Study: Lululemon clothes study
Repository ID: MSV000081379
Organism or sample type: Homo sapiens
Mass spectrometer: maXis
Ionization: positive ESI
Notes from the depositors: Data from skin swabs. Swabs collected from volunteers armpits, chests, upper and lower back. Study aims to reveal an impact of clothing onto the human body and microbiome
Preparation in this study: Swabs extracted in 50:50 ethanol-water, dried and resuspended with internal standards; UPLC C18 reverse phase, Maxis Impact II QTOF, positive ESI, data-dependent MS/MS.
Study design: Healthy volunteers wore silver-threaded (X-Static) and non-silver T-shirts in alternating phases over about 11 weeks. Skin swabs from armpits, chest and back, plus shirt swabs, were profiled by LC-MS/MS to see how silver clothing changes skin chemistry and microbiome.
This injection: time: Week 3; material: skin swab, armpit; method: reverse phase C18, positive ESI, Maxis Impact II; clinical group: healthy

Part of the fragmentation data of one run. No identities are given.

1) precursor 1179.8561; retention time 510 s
# m/z	Abundance
173.154	100
1119.843	81
117.091	41
1120.838	38
365.292	34
249.205	31
115.113	28
233.178	27
289.234	23
1121.827	18
174.156	17
191.167	16
1177.897	16
231.194	16

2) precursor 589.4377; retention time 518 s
# m/z	Abundance
117.092	100
175.134	63
115.113	61
173.155	57
233.176	33
115.076	12
291.219	11
349.260	9
101.097	8
231.196	7
118.096	7
116.116	7
176.138	6
135.103	5

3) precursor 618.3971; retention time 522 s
# m/z	Abundance
173.157	100
618.398	44
175.133	39
463.227	38
117.090	36
118.101	34
209.035	32
305.091	28
582.321	28
207.019	26
423.194	25
231.201	24
115.078	23
233.174	23

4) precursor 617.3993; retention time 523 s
# m/z	Abundance
249.062	100
617.404	87
233.177	63
173.154	60
117.091	59
231.197	52
175.132	50
231.163	47
251.064	47
289.097	46
524.388	44
191.018	40
307.103	39
292.227	38

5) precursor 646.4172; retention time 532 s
# m/z	Abundance
173.153	100
646.420	57
233.177	49
307.105	30
250.216	29
209.032	28
117.094	26
193.023	22
231.202	22
234.158	21
408.292	21
190.995	20
289.199	20
423.366	20

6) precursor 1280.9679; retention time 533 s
# m/z	Abundance
1280.987	100
117.091	48
173.157	30
115.076	27
115.112	27
277.138	24
173.134	20
1268.119	19
1277.902	16
307.238	15
1174.918	15
1275.874	15
1277.850	15
233.282	14

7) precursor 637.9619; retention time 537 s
# m/z	Abundance
115.113	100
173.153	59
637.967	56
272.698	45
233.173	43
231.195	39
255.155	34
371.245	33
117.089	33
159.139	31
231.239	27
601.421	26
330.745	23
626.981	23

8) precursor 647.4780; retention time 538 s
# m/z	Abundance
117.092	100
173.155	97
115.113	87
175.133	79
233.176	59
115.074	19
291.218	17
231.192	14
349.261	13
101.096	12
176.134	11
118.095	10
157.124	9
407.301	8

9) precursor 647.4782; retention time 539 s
# m/z	Abundance
117.091	100
173.155	61
175.133	59
115.112	57
233.175	32
291.216	15
101.097	15
231.196	14
118.095	13
174.159	12
349.259	11
115.076	11
407.302	9
176.137	9

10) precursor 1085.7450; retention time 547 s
# m/z	Abundance
1083.781	100
1082.775	12
1083.680	12
1081.832	10
1080.561	9
428.936	4

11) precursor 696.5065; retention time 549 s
# m/z	Abundance
173.154	100
115.112	86
175.162	60
507.345	49
272.201	46
117.088	45
695.006	44
571.416	43
301.211	39
185.115	38
694.046	38
175.138	37
430.315	37
446.316	37

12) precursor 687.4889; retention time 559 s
# m/z	Abundance
173.153	100
115.112	84
233.174	69
117.091	45
272.201	26
101.088	22
176.137	20
99.071	18
116.116	18
291.216	18
231.164	17
197.134	17
115.075	16
349.264	16

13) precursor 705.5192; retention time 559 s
# m/z	Abundance
175.134	100
115.112	97
117.091	83
173.155	71
233.176	60
231.194	24
367.272	20
349.262	19
101.098	18
174.156	17
118.092	17
115.076	15
309.227	15
189.155	12

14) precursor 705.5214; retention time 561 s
# m/z	Abundance
117.092	100
115.112	86
173.153	80
175.133	63
233.176	47
291.217	21
115.075	17
231.195	15
101.097	13
349.259	11
174.156	10
159.138	8
157.122	8
407.300	7

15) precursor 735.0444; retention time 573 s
# m/z	Abundance
173.154	100
117.090	84
115.112	81
175.132	77
233.176	66
231.194	37
118.096	30
174.157	21
291.213	19
176.136	19
119.092	16
192.169	16
349.253	16
289.236	16

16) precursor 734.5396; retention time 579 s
# m/z	Abundance
173.154	100
117.092	88
115.111	54
175.133	45
233.174	37
101.097	17
118.095	13
231.197	12
291.218	12
176.133	10
115.074	10
407.302	9
157.121	9
465.350	8

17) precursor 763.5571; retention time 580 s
# m/z	Abundance
173.153	100
175.132	87
117.092	86
115.114	65
174.160	41
291.218	40
233.175	35
231.194	34
349.259	30
407.300	25
176.135	21
115.077	15
523.373	15
465.339	14

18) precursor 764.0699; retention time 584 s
# m/z	Abundance
117.091	100
173.154	80
175.133	69
115.110	50
174.157	34
231.195	33
349.254	33
233.178	29
291.217	27
115.073	23
101.093	20
407.307	20
173.186	17
367.275	17

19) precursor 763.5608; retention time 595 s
# m/z	Abundance
115.114	100
117.092	69
233.173	67
173.155	64
175.134	47
291.213	34
231.196	30
349.256	26
101.114	22
173.209	22
249.202	19
407.297	19
115.074	18
118.096	18

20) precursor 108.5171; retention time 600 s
# m/z	Abundance
98.014	100
97.010	46
97.026	26
87.012	25
74.932	22
100.035	22
90.944	21
88.020	21
101.001	21
93.932	18
88.003	16
92.947	15

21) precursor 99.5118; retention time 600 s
# m/z	Abundance
97.009	100
88.002	96
96.979	54
79.017	49
90.004	46
92.931	41
79.001	39
88.023	38
89.008	37
97.028	25

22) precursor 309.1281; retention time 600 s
# m/z	Abundance
309.129	100
84.959	12
251.120	11
287.919	11
249.158	11
105.037	10
137.965	10
236.963	10
210.774	10
286.063	10
259.858	9
268.921	9
277.900	9
219.880	9
